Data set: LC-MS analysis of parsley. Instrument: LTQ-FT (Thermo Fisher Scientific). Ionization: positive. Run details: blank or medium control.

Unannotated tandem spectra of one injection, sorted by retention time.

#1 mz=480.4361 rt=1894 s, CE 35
strong (>30%): 438.802 461.680 462.950
medium (5-30%): 191.006 306.106 364.146 420.084

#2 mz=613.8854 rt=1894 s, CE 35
strong (>30%): 355.927 446.371 560.999 567.625 595.802 597.239
medium (5-30%): 399.054 413.351 483.893 568.321 596.473 603.431

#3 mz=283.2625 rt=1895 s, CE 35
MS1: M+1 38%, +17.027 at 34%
strong (>30%): 265.297
medium (5-30%): 95.027 109.038 121.154 123.111 135.080 148.990 151.044 163.066 177.151 213.109 227.037 241.203 267.035

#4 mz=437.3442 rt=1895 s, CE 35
strong (>30%): 391.928
medium (5-30%): 390.986
weak (<5%): 278.948

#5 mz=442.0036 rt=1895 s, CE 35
strong (>30%): 128.959 382.946 418.474 423.094 424.080 427.275 432.782
medium (5-30%): 141.064 301.047 315.254 398.826 406.112

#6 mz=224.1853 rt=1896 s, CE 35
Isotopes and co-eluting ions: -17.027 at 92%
strong (>30%): 182.893 207.094
medium (5-30%): 206.132 208.104

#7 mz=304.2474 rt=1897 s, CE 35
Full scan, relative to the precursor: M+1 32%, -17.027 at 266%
strong (>30%): 262.917 285.832 286.760
medium (5-30%): 182.934 199.012 241.114 244.782 259.086 263.836
weak (<5%): 172.139 280.833

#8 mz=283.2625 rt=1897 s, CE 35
strong (>30%): 247.273 265.237
medium (5-30%): 94.947 108.976 121.024 135.142 149.128 151.127 155.122 163.209 169.153 177.112 191.154 241.160

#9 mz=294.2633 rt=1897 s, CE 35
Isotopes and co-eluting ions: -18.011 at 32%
strong (>30%): 249.016
weak (<5%): 276.156

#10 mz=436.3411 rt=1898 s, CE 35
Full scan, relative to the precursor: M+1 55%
strong (>30%): 391.964
medium (5-30%): 390.886 419.138
weak (<5%): 366.699

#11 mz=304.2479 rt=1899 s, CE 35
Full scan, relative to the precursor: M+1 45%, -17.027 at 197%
strong (>30%): 262.920 286.251 286.940
medium (5-30%): 111.117 199.007 214.866 248.915 258.198 258.945 263.763
weak (<5%): 207.057

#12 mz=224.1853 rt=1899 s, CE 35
strong (>30%): 182.861 207.078
medium (5-30%): 208.044

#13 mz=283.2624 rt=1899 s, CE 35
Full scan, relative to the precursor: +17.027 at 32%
strong (>30%): 247.248 265.232
medium (5-30%): 94.935 97.025 107.052 109.060 121.116 135.124 137.085 149.166 151.168 177.143 241.878 266.950

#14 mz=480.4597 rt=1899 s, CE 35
strong (>30%): 434.070 439.394 471.111
medium (5-30%): 326.911 368.164 422.804 441.960 461.865 462.744

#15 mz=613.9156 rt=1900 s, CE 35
strong (>30%): 358.069 516.005 529.067 558.887 567.511 582.313 594.005 604.287
medium (5-30%): 596.568

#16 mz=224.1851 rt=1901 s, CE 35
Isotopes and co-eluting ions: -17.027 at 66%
strong (>30%): 182.802 207.022
medium (5-30%): 208.074

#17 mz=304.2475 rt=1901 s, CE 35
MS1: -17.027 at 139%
strong (>30%): 262.922 286.290 286.954
medium (5-30%): 199.061 240.873 260.019 280.700
weak (<5%): 123.139 244.987 257.811 283.921

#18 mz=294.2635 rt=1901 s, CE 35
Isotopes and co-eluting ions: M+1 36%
strong (>30%): 249.075
medium (5-30%): 276.238

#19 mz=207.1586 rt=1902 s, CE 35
strong (>30%): 132.949 151.012
medium (5-30%): 88.995 145.025 189.129
weak (<5%): 165.983

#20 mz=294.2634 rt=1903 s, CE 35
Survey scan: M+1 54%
strong (>30%): 249.024
weak (<5%): 276.156

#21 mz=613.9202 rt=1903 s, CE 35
strong (>30%): 282.041 403.404 464.837 469.899 527.119 568.041

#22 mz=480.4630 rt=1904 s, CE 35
strong (>30%): 262.198 461.971 462.996
medium (5-30%): 224.109 300.778 372.264 381.002 390.010 393.270 421.112 433.845 450.930 468.103

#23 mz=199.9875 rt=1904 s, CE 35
strong (>30%): 158.943
medium (5-30%): 182.994

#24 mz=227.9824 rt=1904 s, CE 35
strong (>30%): 186.869
medium (5-30%): 209.107 210.030

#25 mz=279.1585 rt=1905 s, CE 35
strong (>30%): 149.010 204.980
medium (5-30%): 204.188 261.123
weak (<5%): 166.929 238.034

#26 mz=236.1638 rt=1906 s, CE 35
strong (>30%): 166.003
medium (5-30%): 151.051

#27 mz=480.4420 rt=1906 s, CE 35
strong (>30%): 422.161 434.019 462.099 463.355 466.071
medium (5-30%): 313.817 395.265 408.120 435.254 437.453 444.149 460.094

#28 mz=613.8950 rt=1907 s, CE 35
strong (>30%): 359.288 391.237 491.299 567.639 569.788 572.593 573.306 577.980 596.244 599.271
medium (5-30%): 502.787

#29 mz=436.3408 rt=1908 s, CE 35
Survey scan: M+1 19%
strong (>30%): 391.021
weak (<5%): 149.019

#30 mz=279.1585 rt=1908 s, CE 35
strong (>30%): 148.915 204.933
medium (5-30%): 204.226 261.184
weak (<5%): 167.089

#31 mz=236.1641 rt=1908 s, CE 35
strong (>30%): 166.046
medium (5-30%): 150.955

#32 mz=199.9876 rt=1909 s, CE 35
strong (>30%): 158.831
medium (5-30%): 182.068 182.969

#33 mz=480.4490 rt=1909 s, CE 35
strong (>30%): 137.906 227.040 365.191 366.698 389.960 417.224 437.236 443.792 444.876 456.897 461.920 463.233

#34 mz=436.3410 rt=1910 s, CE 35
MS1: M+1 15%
strong (>30%): 391.116
medium (5-30%): 390.453
weak (<5%): 148.987

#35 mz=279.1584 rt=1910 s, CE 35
strong (>30%): 204.875
medium (5-30%): 149.020 261.317
weak (<5%): 166.982

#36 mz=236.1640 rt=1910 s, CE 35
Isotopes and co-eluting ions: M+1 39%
strong (>30%): 165.980
medium (5-30%): 151.003

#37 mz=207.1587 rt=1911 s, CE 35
strong (>30%): 132.933 145.097 151.081
medium (5-30%): 88.896 189.146

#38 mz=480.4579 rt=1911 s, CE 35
strong (>30%): 389.828 399.403 421.994 434.050 435.171 439.718 464.290
medium (5-30%): 195.086 395.995 436.510 438.082

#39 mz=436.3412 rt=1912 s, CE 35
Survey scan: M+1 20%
strong (>30%): 391.162

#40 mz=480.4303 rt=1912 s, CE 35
strong (>30%): 424.163 435.985 462.146
medium (5-30%): 174.938 342.926 381.466 382.266 444.379

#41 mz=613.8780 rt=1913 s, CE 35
strong (>30%): 504.014 571.700
medium (5-30%): 458.028 532.820 572.936

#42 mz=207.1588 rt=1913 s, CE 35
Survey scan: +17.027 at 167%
strong (>30%): 133.058 145.055 151.041
medium (5-30%): 88.957 189.210

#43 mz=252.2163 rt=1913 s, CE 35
strong (>30%): 207.150 210.947
medium (5-30%): 206.036 224.194 228.860 234.080

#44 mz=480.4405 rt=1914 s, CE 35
strong (>30%): 462.939
medium (5-30%): 388.807 392.910 421.189 426.309 435.076 438.955 444.542

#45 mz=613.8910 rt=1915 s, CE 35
strong (>30%): 243.276 568.040 569.808 595.964
medium (5-30%): 223.170 355.215 468.393 497.288

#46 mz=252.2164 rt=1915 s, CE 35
strong (>30%): 207.054
medium (5-30%): 211.031 229.013 234.053
weak (<5%): 192.960 235.201

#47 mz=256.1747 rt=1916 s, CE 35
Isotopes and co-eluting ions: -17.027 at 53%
strong (>30%): 239.091
medium (5-30%): 215.007 238.075

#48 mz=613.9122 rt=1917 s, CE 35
strong (>30%): 282.038 542.093 550.783 567.529 568.578 572.124 595.506 596.784
medium (5-30%): 222.166 423.158 577.821

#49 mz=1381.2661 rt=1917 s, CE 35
strong (>30%): 1343.657

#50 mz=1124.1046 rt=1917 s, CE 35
strong (>30%): 993.175 1109.475

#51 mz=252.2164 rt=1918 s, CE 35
strong (>30%): 207.068 234.031
medium (5-30%): 210.920 235.132
weak (<5%): 228.741

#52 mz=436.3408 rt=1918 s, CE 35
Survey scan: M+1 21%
strong (>30%): 391.342 392.133
medium (5-30%): 278.788 396.051
weak (<5%): 148.882 355.211 419.460

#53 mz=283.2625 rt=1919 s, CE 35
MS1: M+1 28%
strong (>30%): 247.163 265.262
medium (5-30%): 95.041 109.084 120.933 123.083 135.017 137.019 149.147 151.066 163.153 165.147 237.073 241.154

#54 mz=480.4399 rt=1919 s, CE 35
strong (>30%): 434.004
medium (5-30%): 222.945 299.150 378.059 395.149 443.949 446.892 462.486

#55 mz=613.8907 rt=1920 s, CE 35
strong (>30%): 526.083 547.288 555.330 596.880
medium (5-30%): 267.194 282.032 304.326 504.808 523.103 524.144 579.104 595.292

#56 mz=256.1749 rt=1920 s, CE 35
strong (>30%): 239.116
medium (5-30%): 238.051

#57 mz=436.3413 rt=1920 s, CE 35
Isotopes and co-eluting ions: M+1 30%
strong (>30%): 392.059
medium (5-30%): 390.366 390.984 419.059
weak (<5%): 149.081 413.840

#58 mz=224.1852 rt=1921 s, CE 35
strong (>30%): 182.881 206.996
medium (5-30%): 208.129
weak (<5%): 177.993

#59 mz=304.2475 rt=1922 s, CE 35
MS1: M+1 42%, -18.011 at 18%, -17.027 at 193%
strong (>30%): 262.877 286.059 286.869
medium (5-30%): 113.025 198.949 258.858 268.315 274.049 280.705
weak (<5%): 223.100 268.993 272.733

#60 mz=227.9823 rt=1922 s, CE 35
strong (>30%): 186.969
medium (5-30%): 191.193 209.043 210.033

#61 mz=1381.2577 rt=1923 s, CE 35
strong (>30%): 1062.721 1296.173

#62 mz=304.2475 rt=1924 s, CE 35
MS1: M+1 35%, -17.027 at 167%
strong (>30%): 262.835 286.132 286.960
medium (5-30%): 199.121 240.861 258.115 259.061 261.904 263.738
weak (<5%): 218.974

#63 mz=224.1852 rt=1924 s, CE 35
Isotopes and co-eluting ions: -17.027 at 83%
strong (>30%): 182.910 207.090
medium (5-30%): 206.242 208.092
weak (<5%): 178.002 200.807

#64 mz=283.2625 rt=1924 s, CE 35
strong (>30%): 247.289 265.182
medium (5-30%): 94.985 109.072 121.072 123.098 135.079 137.177 149.048 163.070 165.061 177.159 241.162 267.081

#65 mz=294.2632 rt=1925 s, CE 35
strong (>30%): 249.010

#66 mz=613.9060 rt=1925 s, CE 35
strong (>30%): 358.142 498.273 549.626 595.435 596.202 597.246
medium (5-30%): 305.190 356.000 486.037

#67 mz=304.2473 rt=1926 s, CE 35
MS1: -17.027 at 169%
strong (>30%): 262.861 286.126 286.869
medium (5-30%): 199.159 258.181 280.822
weak (<5%): 259.008

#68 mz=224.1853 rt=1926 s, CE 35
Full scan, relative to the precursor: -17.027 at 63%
strong (>30%): 183.032 207.113
medium (5-30%): 206.193 208.098
weak (<5%): 178.003

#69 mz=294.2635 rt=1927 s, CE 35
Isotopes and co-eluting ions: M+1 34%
strong (>30%): 249.007
weak (<5%): 275.912

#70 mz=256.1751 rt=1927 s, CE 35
strong (>30%): 239.122
medium (5-30%): 238.128

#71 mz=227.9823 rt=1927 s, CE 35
strong (>30%): 186.871
medium (5-30%): 209.125 210.085
weak (<5%): 191.113

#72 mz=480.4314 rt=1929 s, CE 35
strong (>30%): 197.968 348.328 349.847 372.903 389.767 400.040 435.096 438.845 457.769 462.664
medium (5-30%): 430.851 436.299

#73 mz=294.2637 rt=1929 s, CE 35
strong (>30%): 249.021

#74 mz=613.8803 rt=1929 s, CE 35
strong (>30%): 355.313 515.274 524.283 533.932 570.618 595.406 596.380 597.251
medium (5-30%): 439.060 484.388

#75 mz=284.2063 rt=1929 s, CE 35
strong (>30%): 239.139
medium (5-30%): 266.183 267.058
weak (<5%): 242.921

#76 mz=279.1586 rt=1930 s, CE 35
strong (>30%): 204.816
medium (5-30%): 149.001 166.975 204.204 261.174

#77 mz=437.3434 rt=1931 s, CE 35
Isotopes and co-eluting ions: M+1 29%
strong (>30%): 391.465 392.154
medium (5-30%): 150.014 357.386 395.882 409.319 419.455
weak (<5%): 260.325

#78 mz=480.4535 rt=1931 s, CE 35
strong (>30%): 424.049 439.128 459.813 462.324 463.437 465.475
medium (5-30%): 288.002 350.022 387.997 433.362 441.987 443.870

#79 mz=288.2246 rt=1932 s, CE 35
strong (>30%): 225.079 270.029 271.251
medium (5-30%): 125.101 137.948 151.009 199.002 200.133 217.080 243.301 245.227 246.923 251.959 259.923

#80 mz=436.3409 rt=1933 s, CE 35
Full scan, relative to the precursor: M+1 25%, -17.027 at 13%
strong (>30%): 391.076
medium (5-30%): 390.442

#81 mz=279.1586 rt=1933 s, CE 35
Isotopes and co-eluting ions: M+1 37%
strong (>30%): 204.966
medium (5-30%): 148.921 166.963 261.241

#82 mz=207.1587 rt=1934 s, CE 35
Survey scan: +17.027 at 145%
strong (>30%): 132.981 145.110 151.013
medium (5-30%): 89.019 189.135

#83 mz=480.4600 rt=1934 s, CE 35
strong (>30%): 239.160 286.041 336.180 351.057 355.799 386.834 398.849 433.804 435.967 438.906 456.269 462.037
medium (5-30%): 374.237 382.201

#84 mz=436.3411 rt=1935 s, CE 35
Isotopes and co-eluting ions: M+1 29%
strong (>30%): 390.966
medium (5-30%): 149.019

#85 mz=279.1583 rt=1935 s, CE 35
strong (>30%): 148.929 204.946
medium (5-30%): 204.215

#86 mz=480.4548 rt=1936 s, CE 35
strong (>30%): 376.241 398.907 426.807 461.964 464.246
medium (5-30%): 260.260 396.680 407.704 417.082 421.292 460.212

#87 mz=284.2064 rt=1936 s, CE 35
strong (>30%): 239.194
medium (5-30%): 266.200

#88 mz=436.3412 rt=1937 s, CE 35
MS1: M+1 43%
strong (>30%): 390.967
weak (<5%): 148.900

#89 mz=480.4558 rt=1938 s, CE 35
strong (>30%): 286.974 383.101 387.189 438.845 440.074 462.803
medium (5-30%): 357.975 400.043 444.973

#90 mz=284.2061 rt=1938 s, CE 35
strong (>30%): 239.133
medium (5-30%): 266.214

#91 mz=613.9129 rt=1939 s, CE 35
strong (>30%): 357.273 567.277 605.539
medium (5-30%): 358.134 568.173 570.053 597.422 598.100 599.026
